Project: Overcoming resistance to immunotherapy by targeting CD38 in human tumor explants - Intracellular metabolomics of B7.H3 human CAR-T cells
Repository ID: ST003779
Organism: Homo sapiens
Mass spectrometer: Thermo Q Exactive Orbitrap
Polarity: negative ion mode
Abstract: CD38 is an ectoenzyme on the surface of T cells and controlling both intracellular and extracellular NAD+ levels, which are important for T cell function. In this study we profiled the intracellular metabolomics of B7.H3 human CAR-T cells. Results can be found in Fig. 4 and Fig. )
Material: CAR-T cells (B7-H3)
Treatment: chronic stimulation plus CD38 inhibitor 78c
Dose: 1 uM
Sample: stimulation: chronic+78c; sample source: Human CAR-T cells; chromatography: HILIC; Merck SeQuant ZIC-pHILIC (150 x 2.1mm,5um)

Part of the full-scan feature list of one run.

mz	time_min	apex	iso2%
182.045	3.35	7.8e5	-
223.024	3.35	7.7e5	-
154.051	3.35	2.9e5	-
180.030	3.35	2.4e5	-
151.040	3.35	1.9e5	-
217.028	3.37	3.3e5	-
197.056	3.37	2.4e5	-
170.009	3.37	1.9e5	-
166.998	3.39	1.1e6	-
207.041	3.39	3.7e5	-
185.056	3.39	3.5e5	-
260.040	3.39	2.3e5	-
89.024	3.42	6.7e5	-
217.035	3.42	5.3e5	-
71.014	3.42	3.9e5	-
161.009	3.42	3.8e5	-
238.072	3.42	1.7e5	-
135.030	3.44	7.8e5	-
117.019	3.44	6.5e5	-
119.035	3.44	2.8e5	-
254.078	3.44	2.1e5	-
168.999	3.46	4.3e5	-
168.030	3.48	3.5e5	-
139.076	3.48	2.7e5	-
270.061	3.48	2.1e5	-
132.056	3.50	1.0e6	-
121.052	3.50	8.2e5	-
145.052	3.50	7.6e5	-
148.051	3.50	6.6e5	-
163.062	3.50	6.0e5	-
136.051	3.50	5.4e5	-
175.062	3.50	4.3e5	-
147.067	3.50	3.3e5	-
162.067	3.50	3.1e5	-
177.078	3.50	2.9e5	-
179.057	3.50	2.4e5	-
149.046	3.50	2.2e5	-
108.020	3.50	2.1e5	-
135.067	3.50	1.9e5	-
152.046	3.50	1.8e5	-
355.067	3.54	2.1e5	-
284.041	3.56	6.5e5	-
87.045	3.60	7.3e5	-
200.056	3.60	4.3e5	-
325.020	3.60	2.7e5	-
189.040	3.60	2.0e5	-
126.019	3.64	4.3e5	-
203.019	3.64	3.5e5	-
420.991	3.68	2.5e5	-
299.040	3.70	3.1e5	-
313.056	3.70	2.5e5	-
393.023	3.70	2.1e5	-
243.050	3.72	1.3e6	-
221.030	3.72	5.1e5	-
125.072	3.72	2.5e5	-
350.051	3.72	1.8e5	-
133.052	3.74	1.4e6	-
134.036	3.74	1.4e6	-
157.052	3.74	1.4e6	-
118.041	3.74	1.3e6	-
175.062	3.74	1.2e6	-
122.036	3.74	1.2e6	-
130.041	3.74	1.2e6	-
232.924	3.74	1.1e6	-
120.056	3.74	1.1e6	-
137.035	3.74	9.6e5	-
159.067	3.74	9.4e5	-
150.067	3.74	8.5e5	-
147.067	3.74	8.5e5	-
136.051	3.74	8.4e5	-
189.078	3.74	8.0e5	-
186.078	3.74	7.8e5	-
202.073	3.74	7.4e5	-
162.067	3.74	7.4e5	-
177.078	3.74	7.0e5	-
187.062	3.74	7.0e5	-
172.062	3.74	6.3e5	-
105.046	3.74	6.3e5	-
216.089	3.74	6.3e5	-
160.051	3.74	6.1e5	-
198.078	3.74	6.1e5	-
200.094	3.74	5.9e5	-
119.025	3.74	5.9e5	-
161.047	3.74	5.7e5	-
214.073	3.74	5.6e5	-
173.083	3.74	5.3e5	-
173.046	3.74	5.3e5	-
201.077	3.74	5.0e5	-
146.072	3.74	4.9e5	-
179.057	3.74	4.8e5	-
144.056	3.74	4.8e5	-
184.062	3.74	4.8e5	-
149.047	3.74	4.7e5	-
146.036	3.74	4.6e5	-
210.078	3.74	4.5e5	-
225.089	3.74	4.5e5	-
164.046	3.74	4.3e5	-
255.099	3.74	4.3e5	-
166.062	3.74	4.2e5	-
228.088	3.74	4.1e5	-
205.073	3.74	4.1e5	-
185.083	3.74	3.8e5	-
138.067	3.74	3.8e5	-
174.067	3.74	3.8e5	-
237.089	3.74	3.8e5	-
241.083	3.74	3.7e5	-
178.062	3.74	3.7e5	-
223.072	3.74	3.6e5	-
212.094	3.74	3.6e5	-
190.073	3.74	3.6e5	-
191.057	3.74	3.6e5	-
204.089	3.74	3.6e5	-
108.020	3.74	3.5e5	-
123.020	3.74	3.4e5	-
196.062	3.74	3.3e5	-
158.047	3.74	3.2e5	-
108.056	3.74	3.2e5	-
116.025	3.74	3.1e5	-
188.057	3.74	3.1e5	-
199.062	3.74	3.1e5	-
203.093	3.74	2.9e5	-
193.073	3.74	2.8e5	-
176.046	3.74	2.8e5	-
203.057	3.74	2.8e5	-
190.062	3.74	2.7e5	-
150.030	3.74	2.7e5	-
267.099	3.74	2.5e5	-
169.051	3.74	2.5e5	-
243.099	3.74	2.5e5	-
152.046	3.74	2.5e5	-
192.077	3.74	2.4e5	-
135.020	3.74	2.3e5	-
226.073	3.74	2.3e5	-
180.077	3.74	2.2e5	-
253.083	3.74	2.2e5	-
176.083	3.74	2.2e5	-
195.052	3.74	2.0e5	-
177.041	3.74	2.0e5	-
294.109	3.74	2.0e5	-
127.051	3.74	1.9e5	-
285.109	3.74	1.9e5	-
76.970	3.75	1.6e6	-
315.045	3.75	5.4e5	-
124.004	3.75	3.9e5	-
83.014	3.75	3.6e5	-
183.041	3.75	2.3e5	-
129.014	3.75	2.0e5	-
152.054	3.75	1.9e5	-
73.029	3.77	1.0e6	-
133.991	3.77	4.6e5	-
359.043	3.77	4.0e5	-
267.031	3.77	2.1e5	-
87.009	3.79	5.7e5	-
154.014	3.81	1.2e6	-
115.003	3.81	7.6e5	-
247.045	3.81	4.6e5	-
339.083	3.81	2.1e5	-
251.912	3.81	2.0e5	-
200.020	3.81	1.9e5	-
258.061	3.87	4.3e5	-
336.083	3.87	2.3e5	-
228.051	3.89	1.1e6	-
153.030	3.89	5.0e5	-
213.051	3.89	4.2e5	-
332.024	3.89	1.8e5	-
204.051	3.91	3.7e5	-
309.072	3.91	1.7e5	-
292.891	3.93	2.1e5	-
185.009	3.95	8.2e5	-
224.019	3.95	6.5e5	-
125.035	3.95	3.6e5	-
194.045	3.97	7.2e5	-
189.078	3.97	3.3e5	-
277.056	3.97	2.7e5	-
114.056	4.01	2.1e5	-
192.033	4.03	1.0e6	-
227.067	4.03	9.8e5	-
597.168	4.03	2.4e5	-
267.062	4.06	3.3e5	-
115.040	4.08	6.1e5	-
429.027	4.08	5.0e5	-
241.046	4.10	6.0e5	-
122.048	4.10	2.1e5	-
93.046	4.10	1.9e5	-
349.003	4.10	1.7e5	-
170.045	4.12	1.1e6	-
139.051	4.12	1.0e6	-
486.136	4.12	5.3e5	-
413.083	4.12	2.3e5	-
132.056	4.14	1.5e6	-
121.052	4.14	1.3e6	-
145.052	4.14	1.2e6	-
133.040	4.14	9.1e5	-
148.051	4.14	9.0e5	-
134.036	4.14	8.1e5	-
163.062	4.14	7.7e5	-
118.041	4.14	6.0e5	-
157.052	4.14	5.9e5	-
175.062	4.14	5.8e5	-
198.040	4.14	5.7e5	-
167.046	4.14	5.4e5	-
247.033	4.14	5.0e5	-
159.067	4.14	4.8e5	-
186.078	4.14	3.9e5	-
189.078	4.14	3.8e5	-
191.093	4.14	1.8e5	-
123.051	4.16	2.0e5	-
136.059	4.18	6.6e5	-
532.141	4.20	3.9e5	-
533.112	4.20	2.8e5	-
455.023	4.20	1.8e5	-
655.127	4.22	3.1e5	-
399.056	4.24	3.9e5	-
107.061	4.24	2.1e5	-
123.052	4.24	1.7e5	-
367.105	4.26	7.9e5	-
359.035	4.26	2.7e5	-
366.108	4.26	2.5e5	-
409.079	4.26	1.9e5	-
371.126	4.26	1.8e5	-
443.111	4.28	6.0e5	-
437.013	4.28	4.5e5	-
366.121	4.28	3.8e5	-
153.990	4.28	3.4e5	-
292.891	4.28	2.3e5	-
379.068	4.28	1.7e5	-
195.041	4.30	5.9e5	-
394.964	4.30	5.6e5	-
283.029	4.30	4.7e5	-
155.082	4.30	3.1e5	-
124.053	4.30	2.1e5	-
361.006	4.30	2.0e5	-
177.078	4.31	3.2e5	-
152.046	4.31	2.6e5	-
103.003	4.33	1.0e6	-
241.035	4.33	5.2e5	-
285.025	4.35	1.1e6	-
134.047	4.37	7.6e5	-
277.044	4.37	1.7e5	-
208.028	4.43	1.4e6	7
141.067	4.43	1.4e6	-
193.061	4.45	1.1e6	-
228.126	4.45	4.6e5	-
477.099	4.45	3.6e5	-
238.035	4.45	3.5e5	-
215.056	4.45	3.5e5	-
155.035	4.45	3.0e5	-
369.046	4.45	2.3e5	-
224.103	4.45	2.2e5	-
484.120	4.45	1.8e5	-
138.987	4.45	1.8e5	-
208.118	4.47	5.3e5	-
142.014	4.49	3.3e5	-
445.073	4.49	1.9e5	-
87.008	4.51	1.4e6	-
95.980	4.51	1.2e6	-
228.051	4.51	6.6e5	-
194.093	4.51	3.7e5	-
215.067	4.51	3.7e5	-
211.024	4.53	7.5e5	-
243.014	4.53	2.2e5	-
185.012	4.57	3.7e5	-
496.075	4.57	2.0e5	-
175.016	4.57	1.8e5	-
157.014	4.58	3.2e5	-
219.050	4.58	2.8e5	-
404.046	4.58	2.2e5	-
391.014	4.60	9.7e5	-
221.030	4.60	8.9e5	-
174.016	4.60	3.3e5	-
583.074	4.60	2.3e5	-
525.098	4.60	1.9e5	-
289.036	4.60	1.8e5	-
520.093	4.60	1.8e5	-
108.020	4.62	1.5e6	-
134.036	4.62	1.5e6	-
159.067	4.62	1.4e6	-
118.041	4.62	1.4e6	-
115.070	4.62	1.2e6	-
133.052	4.62	1.2e6	-
202.073	4.62	1.1e6	-
150.067	4.62	1.0e6	-
120.056	4.62	9.3e5	-
82.041	4.62	9.2e5	-
189.078	4.62	9.1e5	-
186.078	4.62	9.0e5	-
145.014	4.62	8.9e5	-
177.078	4.62	8.5e5	-
130.041	4.62	8.4e5	-
147.067	4.62	8.4e5	-
162.067	4.62	8.3e5	-
161.046	4.62	7.4e5	-
198.078	4.62	7.4e5	-
187.062	4.62	7.2e5	-
172.062	4.62	6.8e5	-
216.088	4.62	6.7e5	-
232.924	4.62	6.7e5	-
214.073	4.62	6.6e5	-
200.094	4.62	6.4e5	-
90.009	4.62	6.3e5	-
173.082	4.62	6.1e5	-
138.067	4.62	6.0e5	-
218.103	4.62	5.8e5	-
112.051	4.62	5.7e5	-
184.062	4.62	5.6e5	-
160.051	4.62	5.6e5	-
95.025	4.62	5.4e5	-
199.024	4.62	5.4e5	-
173.046	4.62	5.4e5	-
225.089	4.62	5.3e5	-
149.046	4.62	5.2e5	-
135.029	4.62	5.2e5	-
166.062	4.62	5.1e5	-
146.072	4.62	4.9e5	-
315.035	4.62	4.9e5	-
178.062	4.62	4.7e5	-
201.077	4.62	4.7e5	-
144.056	4.62	4.6e5	-
210.078	4.62	4.5e5	-
152.046	4.62	4.4e5	-
183.029	4.62	4.3e5	-
199.072	4.62	4.2e5	-
228.088	4.62	4.1e5	-
174.067	4.62	4.0e5	-
164.082	4.62	3.9e5	-
139.003	4.62	3.8e5	-
146.036	4.62	3.8e5	-
313.037	4.62	3.4e5	-
127.051	4.62	3.2e5	-
180.077	4.62	3.1e5	-
134.072	4.62	3.1e5	-
187.025	4.62	3.1e5	-
93.009	4.62	2.9e5	-
259.093	4.62	2.2e5	-
213.040	4.62	2.1e5	-
199.062	4.62	2.0e5	-
185.009	4.64	4.9e5	-
302.051	4.64	2.3e5	-
252.051	4.64	1.7e5	-
117.019	4.66	1.4e6	-
169.014	4.66	1.3e6	-
309.022	4.66	1.2e6	-
85.029	4.66	1.1e6	-
189.004	4.66	1.1e6	-
269.029	4.66	1.0e6	-
319.030	4.66	9.2e5	-
575.088	4.66	8.6e5	-
303.035	4.66	7.6e5	-
443.063	4.66	6.7e5	-
225.040	4.66	6.6e5	-
350.036	4.66	4.5e5	-
166.051	4.66	2.9e5	-
390.018	4.66	2.7e5	-
240.051	4.66	2.6e5	-
328.980	4.66	2.3e5	-
155.002	4.66	1.9e5	-
392.016	4.66	1.7e5	-
433.062	4.68	3.9e5	-
303.053	4.68	1.9e5	-
321.046	4.70	2.7e5	-
112.971	4.70	1.7e5	-
529.094	4.72	4.6e5	-
337.067	4.72	4.5e5	-
478.054	4.72	4.4e5	-
125.024	4.72	4.3e5	-
210.040	4.74	8.4e5	-
468.991	4.74	4.2e5	-
261.024	4.74	2.1e5	-
161.009	4.78	3.1e5	-
221.066	4.80	1.0e6	-
242.030	4.80	4.8e5	-
153.019	4.80	4.5e5	-
229.134	4.80	1.9e5	-
303.062	4.80	1.7e5	-
120.056	4.82	1.5e6	-
189.078	4.82	1.4e6	-
177.078	4.82	1.4e6	-
150.067	4.82	1.4e6	-
147.067	4.82	1.3e6	-
186.078	4.82	1.3e6	-
202.073	4.82	1.3e6	-
162.067	4.82	1.2e6	-
198.078	4.82	1.1e6	-
108.020	4.82	1.1e6	-
172.062	4.82	1.1e6	-
187.062	4.82	1.0e6	-
124.051	4.82	9.5e5	-
216.089	4.82	9.2e5	-
200.094	4.82	8.8e5	-
161.047	4.82	8.8e5	-
173.083	4.82	8.6e5	-
82.041	4.82	8.6e5	-
149.046	4.82	8.4e5	-
225.089	4.82	8.2e5	-
135.067	4.82	8.2e5	-
125.035	4.82	8.1e5	-
160.051	4.82	8.1e5	-
179.057	4.82	8.0e5	-
146.072	4.82	7.9e5	-
214.073	4.82	7.7e5	-
